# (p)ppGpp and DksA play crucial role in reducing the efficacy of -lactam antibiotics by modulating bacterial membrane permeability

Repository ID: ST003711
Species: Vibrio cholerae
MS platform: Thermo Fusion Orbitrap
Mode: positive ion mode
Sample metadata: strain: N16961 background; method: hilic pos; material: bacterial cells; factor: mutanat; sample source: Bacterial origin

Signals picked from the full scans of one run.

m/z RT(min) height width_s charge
198.0761 5.51 1.3e4 9 -
304.7428 5.51 1.2e4 43 -
118.1227 5.51 7.9e3 34 -
268.8314 5.51 6.2e3 39 -
300.7231 5.51 5.7e3 18 -
151.0965 5.51 5.0e3 50 -
200.9967 5.51 4.7e3 32 -
400.6415 5.51 4.6e3 37 -
453.1676 5.54 2.5e4 21 1
206.0482 5.54 2.5e4 5 -
415.2117 5.54 2.3e4 41 1
286.1762 5.54 2.1e4 9 -
193.9980 5.54 1.5e4 9 -
228.0867 5.54 1.2e4 9 -
604.4676 5.54 1.1e4 23 -
376.6781 5.54 9.4e3 110 -
316.7274 5.54 7.9e3 41 -
143.9949 5.54 7.4e3 41 -
178.0242 5.54 6.8e3 7 -
722.5093 5.54 5.8e3 14 -
564.4804 5.54 5.6e3 16 -
201.0264 5.54 5.0e3 34 -
596.4537 5.54 4.5e3 11 -
524.5435 5.54 4.2e3 12 -
432.2382 5.57 2.9e4 73 1
528.5377 5.57 1.3e4 57 -
530.5351 5.57 9.0e3 46 -
678.4004 5.57 7.1e3 32 -
119.0162 5.57 6.8e3 9 -
306.7400 5.57 6.8e3 114 -
676.4031 5.57 6.8e3 36 -
125.1074 5.57 6.7e3 50 -
170.1288 5.57 6.6e3 69 -
203.0218 5.57 5.6e3 9 -
680.3979 5.57 5.0e3 27 -
166.0543 5.57 5.0e3 25 -
511.5751 5.57 4.9e3 14 -
263.0696 5.60 4.5e4 9 -
129.1023 5.60 2.1e4 9 -
165.0546 5.60 1.7e4 9 -
215.1390 5.60 1.6e4 9 -
142.0350 5.60 1.6e4 53 -
244.1656 5.60 1.5e4 7 -
136.0758 5.60 1.2e4 11 -
506.5469 5.60 7.5e3 27 -
296.7287 5.60 7.2e3 48 -
108.0809 5.60 5.8e3 20 -
432.6142 5.60 5.8e3 34 -
438.6311 5.60 5.6e3 52 -
141.1135 5.60 5.6e3 14 -
178.1227 5.60 5.4e3 76 -
203.1836 5.60 5.4e3 16 -
520.5237 5.60 5.1e3 27 -
148.0394 5.60 4.9e3 7 -
510.5668 5.60 4.4e3 21 -
340.2708 5.63 2.9e4 7 -
346.1974 5.63 2.8e4 9 -
184.0455 5.63 9.9e3 48 -
222.7960 5.63 8.9e3 52 -
298.7258 5.63 8.3e3 52 -
220.1544 5.63 7.9e3 7 -
299.0141 5.63 6.4e3 21 -
144.1020 5.63 4.9e3 25 -
70.0653 5.66 3.6e4 9 -
191.9824 5.66 2.0e4 7 -
322.9696 5.66 1.9e4 7 -
180.9784 5.66 1.7e4 36 -
285.0136 5.66 1.7e4 7 -
99.0918 5.66 1.2e4 9 -
130.0864 5.66 1.1e4 23 -
141.0053 5.66 1.1e4 41 -
167.0485 5.66 1.0e4 55 -
79.9899 5.66 1.0e4 55 -
224.7931 5.66 9.2e3 53 -
112.9785 5.66 6.5e3 52 -
448.5884 5.66 6.4e3 66 -
248.8377 5.66 4.9e3 34 -
358.6816 5.66 4.6e3 21 -
80.9480 5.66 4.2e3 18 -
159.1129 5.69 1.6e4 11 -
329.1643 5.69 1.6e4 9 -
174.1489 5.69 1.4e4 9 -
188.1757 5.69 1.4e4 46 -
227.1755 5.69 1.1e4 11 -
216.2264 5.69 1.1e4 43 -
270.8850 5.69 9.2e3 37 -
124.0244 5.69 8.9e3 64 -
340.2595 5.69 8.8e3 9 -
332.8943 5.69 8.6e3 30 -
231.2180 5.69 7.3e3 59 -
172.9079 5.69 5.6e3 37 -
270.8287 5.69 5.5e3 39 -
185.0214 5.69 5.2e3 34 -
534.2911 5.69 4.3e3 11 -
222.9406 5.71 2.8e4 9 -
204.1594 5.71 1.5e4 9 -
206.9667 5.71 1.3e4 7 -
260.8965 5.71 1.3e4 7 -
334.8291 5.71 1.2e4 7 -
318.8552 5.71 1.2e4 7 -
